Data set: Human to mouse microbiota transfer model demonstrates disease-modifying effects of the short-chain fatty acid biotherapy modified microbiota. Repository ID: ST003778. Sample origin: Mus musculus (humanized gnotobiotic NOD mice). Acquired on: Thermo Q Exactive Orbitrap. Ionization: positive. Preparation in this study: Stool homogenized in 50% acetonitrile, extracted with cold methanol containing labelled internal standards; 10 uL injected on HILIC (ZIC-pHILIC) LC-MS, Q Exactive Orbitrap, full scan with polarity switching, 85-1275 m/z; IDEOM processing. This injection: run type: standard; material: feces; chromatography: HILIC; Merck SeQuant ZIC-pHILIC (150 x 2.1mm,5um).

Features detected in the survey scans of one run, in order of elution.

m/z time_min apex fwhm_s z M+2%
173.0811 28.51 1.6e5 7 - -
249.1584 28.51 1.5e5 12 - -
109.1014 28.51 1.2e5 14 - -
299.2591 28.53 1.5e5 8 - -
182.0098 28.54 5.3e5 20 - -
453.4488 28.54 2.8e5 7 - -
226.2002 28.54 1.3e5 17 - -
117.0660 28.54 1.2e5 12 - -
136.0760 28.54 1.1e5 33 - -
340.3272 28.56 4.3e5 6 - -
319.0550 28.56 2.6e5 89 - -
340.4312 28.56 2.0e5 8 - -
469.3397 28.56 1.6e5 7 - -
128.9490 28.56 1.1e5 7 - -
169.1053 28.56 9.2e4 16 - -
165.0486 28.57 3.3e5 15 - -
235.1701 28.57 1.7e5 8 - -
128.0821 28.59 4.5e5 7 - -
122.0715 28.59 3.2e5 7 - -
125.0825 28.59 2.0e5 5 - -
140.0821 28.59 1.9e5 8 - -
374.2375 28.59 1.8e5 35 - -
97.0761 28.59 1.2e5 6 - -
100.0394 28.59 9.5e4 34 - -
235.0809 28.60 1.2e5 32 - -
243.1703 28.60 1.1e5 5 - -
90.0915 28.60 1.0e5 8 - -
231.1241 28.60 1.0e5 15 - -
209.1547 28.60 9.2e4 13 - -
99.0554 28.62 1.1e5 27 - -
85.0510 28.62 1.0e5 16 - -
171.1021 28.62 9.1e4 10 - -
136.0621 28.65 1.2e5 36 - -
152.0169 28.67 3.2e5 16 - -
169.0337 28.67 1.2e5 34 - -
88.0758 28.80 1.7e5 48 - -
212.0744 28.85 8.7e4 26 - -
227.1391 28.91 1.2e5 15 - -
172.0720 28.94 8.7e4 6 - -
103.0868 28.96 4.1e5 7 - -
144.0768 28.96 1.0e5 14 - -
232.9373 28.98 1.7e5 52 - -
192.9451 29.01 1.6e5 38 - -
341.0369 29.01 1.0e5 78 - -
107.9670 29.07 4.9e5 118 - -
119.0818 29.12 4.7e5 14 - -
85.0762 29.12 1.8e5 18 - -
103.0868 29.14 4.6e5 5 - -
89.0711 29.17 1.7e5 74 - -
100.1119 29.20 1.9e5 14 - -
100.1119 29.30 1.5e5 9 - -
152.0363 29.33 1.6e5 20 - -
161.0714 29.33 9.2e4 43 - -
198.1285 29.40 1.2e5 33 - -
212.1291 29.40 1.1e5 14 - -
340.3283 29.40 1.0e5 16 - -
340.1921 29.58 1.0e5 20 - -
128.0822 29.64 2.4e5 18 - -
85.0762 29.76 3.3e5 12 - -
101.0711 29.76 2.3e5 21 - -
144.0768 29.76 1.1e5 20 - -
110.0715 29.84 2.1e5 18 - -
98.0714 29.84 1.5e5 5 - -
100.1119 29.89 1.8e5 31 - -
88.0758 29.92 2.3e5 92 - -
340.2039 29.94 9.8e4 16 - -
100.1117 29.96 1.3e5 4 - -
100.1118 30.02 1.5e5 9 - -
103.0868 30.04 2.6e5 10 - -
85.0761 30.05 1.4e5 10 - -
124.0872 30.15 1.2e5 7 - -
340.2943 30.15 9.0e4 17 - -
100.1118 30.18 1.7e5 5 - -
100.1120 30.27 1.6e5 30 - -
103.0868 30.28 2.5e5 5 - -
340.1902 30.35 9.2e4 9 - -
119.0818 30.38 5.4e5 7 - -
103.0868 30.38 5.3e5 5 - -
98.0714 30.38 2.6e5 4 - -
85.0762 30.38 2.2e5 8 - -
126.1029 30.38 9.7e4 7 - -
340.3283 30.43 9.3e4 11 - -
340.2037 30.44 1.1e5 21 - -
340.1916 30.62 1.1e5 10 - -
340.3285 30.74 1.2e5 6 - -
103.0868 30.75 4.8e5 4 - -
119.0819 30.75 3.3e5 12 - -
85.0762 30.75 2.3e5 11 - -
128.0821 30.77 1.4e5 11 - -
340.1902 30.79 1.1e5 9 - -
100.1119 30.84 1.6e5 12 - -
103.0868 30.97 4.1e5 4 - -
98.0715 31.01 2.3e5 4 - -
126.1029 31.01 1.1e5 5 - -
100.1119 31.03 1.5e5 10 - -
340.3369 31.11 9.1e4 8 - -
340.2037 31.11 8.7e4 17 - -
100.1120 31.15 1.7e5 19 - -
340.3280 31.28 1.2e5 18 - -
453.3972 31.36 8.9e4 48 - -
103.0868 31.45 2.3e5 5 - -
119.0818 31.58 1.8e5 17 - -
100.1118 31.58 1.5e5 15 - -
98.0714 31.60 2.0e5 5 - -
110.0715 31.60 1.4e5 10 - -
103.0867 31.63 3.1e5 11 - -
340.3157 31.63 8.9e4 39 - -
100.1117 31.67 1.6e5 4 - -
103.0867 31.75 2.7e5 8 - -
100.1120 31.86 1.5e5 12 - -
137.0823 31.86 1.0e5 4 - -
152.0821 31.86 8.9e4 5 - -
